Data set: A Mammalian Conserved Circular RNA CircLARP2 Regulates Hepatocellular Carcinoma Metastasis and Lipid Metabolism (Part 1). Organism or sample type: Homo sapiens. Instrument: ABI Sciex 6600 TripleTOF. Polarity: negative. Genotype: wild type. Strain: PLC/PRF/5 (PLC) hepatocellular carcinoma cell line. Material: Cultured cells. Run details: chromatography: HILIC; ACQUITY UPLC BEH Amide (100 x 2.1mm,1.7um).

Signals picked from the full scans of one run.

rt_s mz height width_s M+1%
388 118.025 1.7e3 3 -
388 404.105 1.7e3 8 -
388 529.159 1.2e3 5 -
389 496.179 6.3e3 6 22
389 655.374 2.5e3 6 40
389 383.115 2.1e3 5 -
389 204.049 1.7e3 5 -
389 248.972 1.5e3 53 -
389 171.140 1.3e3 23 -
389 404.098 1.3e3 12 -
389 367.049 1.2e3 13 -
389 634.073 8.6e3 3 24
389 656.052 4.1e3 3 -
389 372.098 1.2e3 7 -
390 141.016 8.4e3 14 -
391 239.039 6.8e3 8 12
391 359.169 6.1e3 5 -
391 193.036 5.8e3 5 -
391 370.087 5.7e3 5 -
391 131.034 3.8e3 5 -
391 332.112 9.0e3 6 12
391 347.084 1.7e3 6 -
391 171.137 1.2e3 10 -
392 520.227 2.8e3 5 -
392 600.349 1.6e3 4 28
392 274.141 1.5e3 4 -
392 399.196 1.4e3 6 -
392 308.095 1.2e3 9 -
393 449.185 3.2e3 5 -
393 343.121 2.4e3 5 25
393 472.242 2.0e3 5 -
393 504.228 1.1e3 5 -
393 526.110 1.1e3 7 -
393 245.116 7.9e3 5 -
393 499.217 2.0e3 8 39
393 505.219 1.8e3 7 -
393 444.120 1.7e3 6 -
393 210.038 1.6e3 5 -
393 138.019 1.3e3 48 -
393 324.033 1.2e3 3 -
394 253.051 3.2e3 6 -
394 365.104 3.1e3 4 -
394 505.212 1.5e3 8 -
394 366.113 1.4e3 5 -
394 387.088 1.1e3 3 -
395 573.308 4.9e3 8 31
395 624.352 2.3e3 6 24
395 126.055 1.3e3 3 -
395 307.085 1.1e3 4 -
395 100.078 1.1e3 3 -
396 253.047 3.2e3 8 -
396 611.042 1.5e3 3 -
396 321.130 1.8e3 8 24
397 418.182 8.5e3 5 19
397 281.028 5.7e3 4 -
397 323.095 3.8e3 6 -
397 436.109 2.1e3 3 -
397 330.144 1.5e3 6 -
398 245.080 7.9e3 3 -
398 183.041 7.6e3 9 -
398 168.028 6.9e3 9 -
398 263.070 6.1e3 6 -
398 324.094 5.0e3 3 -
398 211.084 3.1e3 3 -
398 169.061 3.0e3 4 -
398 710.350 2.9e3 7 41
398 530.257 2.7e3 4 -
398 375.017 2.6e3 5 -
398 139.051 2.3e3 5 -
398 550.066 1.8e3 5 -
398 581.329 1.7e3 4 -
398 191.017 1.5e3 12 -
398 711.350 1.5e3 6 56
398 151.051 1.4e3 3 -
398 566.033 1.3e3 5 -
398 544.048 1.2e3 3 -
398 337.063 9.2e3 3 22
398 709.402 2.8e3 5 -
398 404.169 2.4e3 5 -
398 85.029 2.2e3 10 -
398 383.116 2.1e3 6 -
398 408.159 2.1e3 5 -
398 127.643 1.5e3 7 -
398 167.046 1.4e3 5 -
399 375.185 3.9e3 5 -
399 365.059 3.4e3 7 -
399 145.594 3.0e3 7 -
399 70.029 2.6e3 5 -
399 353.036 2.4e3 8 -
399 318.026 1.7e3 5 -
399 380.054 1.7e3 12 -
399 366.051 1.4e3 5 -
399 138.023 1.2e3 7 -
399 129.651 1.2e3 5 -
400 173.503 6.6e3 5 -
400 375.190 4.8e3 5 19
400 435.170 4.4e3 5 -
400 346.123 2.8e3 3 -
400 1033.446 2.1e3 5 38
400 259.003 1.9e3 14 -
400 378.151 1.8e3 7 -
400 171.007 1.7e3 6 -
400 157.013 1.5e3 2 -
400 403.012 1.5e3 6 -
400 96.993 1.2e3 5 -
400 112.040 8.9e3 5 -
400 243.028 5.8e3 3 -
400 387.037 4.4e3 5 -
400 157.123 3.7e3 51 -
400 415.033 2.5e3 4 -
400 371.191 2.1e3 8 -
400 431.007 1.3e3 3 -
401 116.034 6.2e3 7 -
401 71.014 5.3e3 4 -
401 428.092 3.1e3 3 -
402 116.038 7.1e3 4 -
402 213.051 5.8e3 6 -
402 400.098 2.1e3 5 -
402 846.449 1.5e3 7 -
402 579.262 1.3e3 3 -
402 509.212 1.2e3 5 -
402 351.079 1.2e3 7 -
402 241.009 2.9e3 6 -
402 303.052 2.0e3 8 -
402 846.430 1.9e3 7 77
402 324.093 1.7e3 7 -
402 103.039 1.6e3 8 -
402 318.075 1.3e3 4 -
402 101.023 1.3e3 12 -
403 251.003 7.1e3 6 12
403 311.100 3.0e3 4 -
403 406.158 2.1e3 6 -
404 784.154 7.4e3 4 32
404 257.078 5.7e3 3 -
404 241.013 3.8e3 6 -
404 145.061 3.1e3 3 -
404 925.438 2.7e3 5 55
404 269.057 2.2e3 4 -
404 806.138 1.8e3 4 -
404 476.250 1.7e3 9 29
404 696.152 1.4e3 3 -
404 171.138 1.4e3 8 -
404 239.068 1.3e3 3 -
404 318.131 1.3e3 4 -
404 302.133 1.3e3 5 -
404 518.219 1.4e3 5 -
405 301.065 2.3e3 5 -
406 331.046 5.2e3 6 -
406 337.068 2.3e3 3 -
406 165.040 1.7e3 19 -
406 288.118 1.6e3 8 -
406 383.113 1.2e3 18 -
406 432.211 2.0e3 7 -
406 554.332 1.5e3 9 36
406 372.227 1.2e3 8 -
406 444.175 1.2e3 5 -
406 680.307 1.1e3 4 45
407 373.174 3.3e3 4 -
407 503.130 2.8e3 6 -
407 345.141 2.5e3 4 -
407 633.089 1.5e3 4 -
408 209.023 3.3e3 3 -
408 664.121 3.0e3 5 34
408 387.165 2.5e3 5 -
408 138.019 1.2e3 32 -
408 696.144 2.1e3 4 28
408 136.051 1.1e3 18 -
409 796.537 6.2e3 7 39
409 421.157 2.7e3 4 20
409 93.046 2.1e3 17 -
409 514.263 1.2e3 4 -
409 135.030 1.2e3 23 -
410 490.215 3.4e3 4 27
410 338.046 1.2e3 8 -
410 187.108 1.2e3 4 -
410 508.110 1.1e3 8 -
411 506.211 8.9e3 4 23
411 696.407 7.0e3 5 30
411 384.053 3.5e3 4 16
411 142.050 2.2e3 5 -
411 781.388 1.5e3 10 45
411 586.276 1.2e3 7 44
411 182.042 1.2e3 5 -
411 217.082 5.6e3 6 13
411 199.071 2.3e3 8 -
411 635.288 2.0e3 7 -
411 515.244 1.8e3 8 -
411 239.064 1.6e3 6 -
411 339.046 1.3e3 5 -
413 634.074 1.9e3 5 -
413 485.271 1.5e3 8 31
414 333.060 1.0e4 8 10
414 536.222 1.0e4 4 25
414 685.391 6.0e3 5 43
414 671.327 3.0e3 8 40
414 502.226 1.9e3 5 29
414 501.222 1.4e3 3 -
414 823.403 1.1e3 5 48
415 259.022 2.7e3 5 -
415 71.014 1.7e3 23 -
415 143.047 1.1e3 3 -
415 391.148 9.5e3 5 -
415 272.054 9.3e3 12 10
415 773.381 3.5e3 4 35
415 642.364 2.9e3 5 -
415 529.229 1.4e3 4 -
416 254.991 2.8e3 4 -
416 693.334 1.2e3 6 49
417 321.131 4.5e3 8 -
417 392.092 2.2e3 4 -
417 288.084 2.1e3 4 -
417 402.150 1.1e3 9 -
417 331.112 4.3e3 11 -
417 411.198 1.5e3 4 25
417 484.164 1.4e3 5 -
417 525.268 1.2e3 4 33
418 679.294 8.3e3 5 30
418 458.228 6.4e3 6 23
418 641.364 2.0e3 8 -
419 455.224 2.0e3 5 -
419 607.186 2.0e3 5 -
419 563.033 1.7e3 6 -
419 580.169 1.3e3 5 28
420 171.006 4.9e3 8 -
420 393.092 1.6e3 5 -
421 396.113 7.0e3 5 15
421 462.184 6.6e3 5 21
421 229.083 5.2e3 6 11
421 269.075 4.9e3 6 -
421 561.143 1.9e3 5 -
421 175.026 1.9e3 4 -
421 800.382 1.8e3 5 43
421 185.090 1.5e3 3 -
421 539.161 1.4e3 5 -
421 280.021 1.4e3 6 -
421 211.071 1.3e3 5 -
421 471.184 5.7e3 5 23
421 195.008 1.4e3 3 -
421 410.567 1.3e3 5 -
422 115.003 9.2e3 22 -
422 386.033 2.8e3 4 16
422 118.050 1.7e3 25 -
422 672.052 1.3e3 4 -
422 572.234 1.3e3 5 43
422 324.529 1.3e3 4 -
422 255.081 1.2e3 5 -
423 236.987 8.4e3 5 10
423 389.101 4.3e3 5 19
423 235.992 2.2e3 6 -
423 274.104 2.2e3 5 -
423 327.030 2.0e3 14 -
423 517.116 1.4e3 4 25
423 94.980 1.1e3 36 -
424 141.067 6.0e3 6 -
424 495.129 1.4e3 5 -
424 373.149 1.4e3 5 -
424 225.049 5.0e3 7 9
424 304.115 4.4e3 11 -
424 867.574 3.5e3 7 50
424 451.109 2.1e3 5 21
424 473.088 2.0e3 5 -
424 429.123 1.3e3 5 -
424 167.047 1.1e3 7 -
425 111.008 7.2e3 5 6
425 561.271 2.3e3 5 -
425 293.079 2.0e3 6 17
427 469.089 2.1e3 4 -
427 491.063 1.6e3 7 -
428 551.224 1.6e3 4 -
428 320.109 1.3e3 5 -
428 505.198 2.3e3 4 -
428 788.224 1.5e3 5 37
428 401.168 1.3e3 13 -
429 388.172 2.1e3 9 -
430 448.169 9.9e3 4 23
430 217.083 6.9e3 4 -
430 558.251 4.4e3 4 43
430 330.132 2.5e3 5 -
430 318.020 2.4e3 9 -
430 462.185 1.9e3 5 -
430 177.035 1.6e3 7 -
430 399.046 1.1e3 4 -
431 876.315 3.6e3 4 40
431 461.235 1.9e3 4 -
431 242.080 1.3e3 6 -
431 215.068 1.2e3 5 -
431 509.046 2.6e3 8 -
431 345.144 2.0e3 5 -
431 445.196 1.1e3 10 -
432 274.103 8.3e3 4 14
432 175.018 7.7e3 7 -
432 283.107 6.2e3 5 18
432 687.300 1.9e3 5 -
432 1164.576 1.6e3 5 66
432 374.158 1.6e3 12 -
432 151.984 1.5e3 7 -
432 265.009 1.2e3 9 -
432 584.036 1.1e3 6 -
433 334.125 1.0e4 4 -
433 515.246 5.9e3 3 -
433 344.096 4.6e3 6 -
433 76.970 3.4e3 35 -
433 183.040 2.3e3 16 -
433 431.176 2.3e3 6 -
433 825.382 1.5e3 4 -
433 581.237 1.2e3 3 -
433 556.141 7.0e3 2 21
433 247.039 5.9e3 7 12
433 302.995 4.1e3 7 -
433 191.019 3.7e3 7 -
433 321.007 3.4e3 6 -
433 758.339 3.0e3 5 48
433 403.558 2.7e3 5 -
433 188.019 2.0e3 3 -
433 772.333 2.0e3 2 -
433 549.217 1.8e3 3 -
433 491.072 1.7e3 13 -
433 144.031 1.7e3 4 -
433 806.071 1.7e3 3 -
433 578.171 1.6e3 4 -
433 432.176 1.2e3 6 -
433 463.016 1.2e3 3 -
433 375.149 1.1e3 7 -
433 362.981 1.1e3 5 -
434 632.207 7.1e3 4 25
434 342.952 4.1e3 4 -
434 547.032 3.3e3 5 -
434 498.044 2.4e3 3 -
434 473.045 2.2e3 3 -
434 511.010 2.0e3 3 -
434 331.042 1.7e3 4 -
434 360.140 1.6e3 4 -
434 388.063 1.2e3 5 -
434 424.072 1.1e3 3 -
435 444.094 7.3e3 4 -
435 660.006 7.0e3 3 22
435 808.122 6.6e3 3 -
435 229.010 4.7e3 6 -
435 654.107 4.5e3 3 -
435 622.070 2.8e3 3 -
435 564.036 2.4e3 5 -
435 784.088 1.4e3 5 -
435 578.008 1.2e3 3 -
435 79.957 9.5e3 3 -
435 760.070 8.4e3 3 -
435 663.103 5.9e3 3 31
435 174.937 4.8e3 3 -
435 1103.100 4.8e3 3 33
435 98.955 3.6e3 3 -
435 408.008 2.0e3 7 -
435 62.964 1.8e3 6 -
435 782.060 1.4e3 3 -
435 1082.118 1.4e3 3 -
438 805.042 6.8e3 3 -
438 586.058 2.9e3 5 -
438 579.998 2.7e3 3 -
438 706.022 2.5e3 3 -
438 652.050 1.2e3 6 -
439 686.048 5.1e3 6 -
439 790.000 4.5e3 3 -
439 644.038 4.5e3 8 -
439 614.061 3.4e3 6 -
439 610.253 3.4e3 3 -
439 607.782 2.0e3 3 -
439 1032.042 2.0e3 4 -
439 774.090 1.6e3 7 -
439 645.027 1.6e3 6 -
439 612.100 1.6e3 4 -
439 609.363 1.6e3 6 -
439 384.989 9.6e3 5 -
439 684.050 8.3e3 8 -
439 111.021 6.9e3 4 -
439 401.735 6.3e3 5 -
439 335.059 5.5e3 4 -
439 711.027 4.6e3 4 -
439 613.058 2.0e3 4 -
439 607.641 2.0e3 3 -
439 609.189 2.0e3 6 -
439 158.926 1.6e3 6 -
439 605.798 1.6e3 4 -
439 608.426 1.6e3 5 -
439 608.994 1.6e3 5 -
440 544.927 7.9e3 4 -
440 886.977 3.0e3 4 -
440 804.461 2.0e3 4 -
440 1032.024 2.0e3 5 -
440 708.035 1.6e3 4 -
440 625.043 1.6e3 4 -
440 605.590 1.2e3 3 -
441 384.984 9.0e3 6 -
441 828.983 4.5e3 6 -
441 644.026 4.4e3 5 -
441 244.031 4.1e3 12 -
441 631.071 3.8e3 4 -
441 812.165 2.6e3 4 -
441 607.270 2.2e3 5 -
441 244.027 2.0e3 5 -
441 774.105 1.6e3 6 -
441 1033.061 1.6e3 4 -
442 203.067 6.1e3 6 -
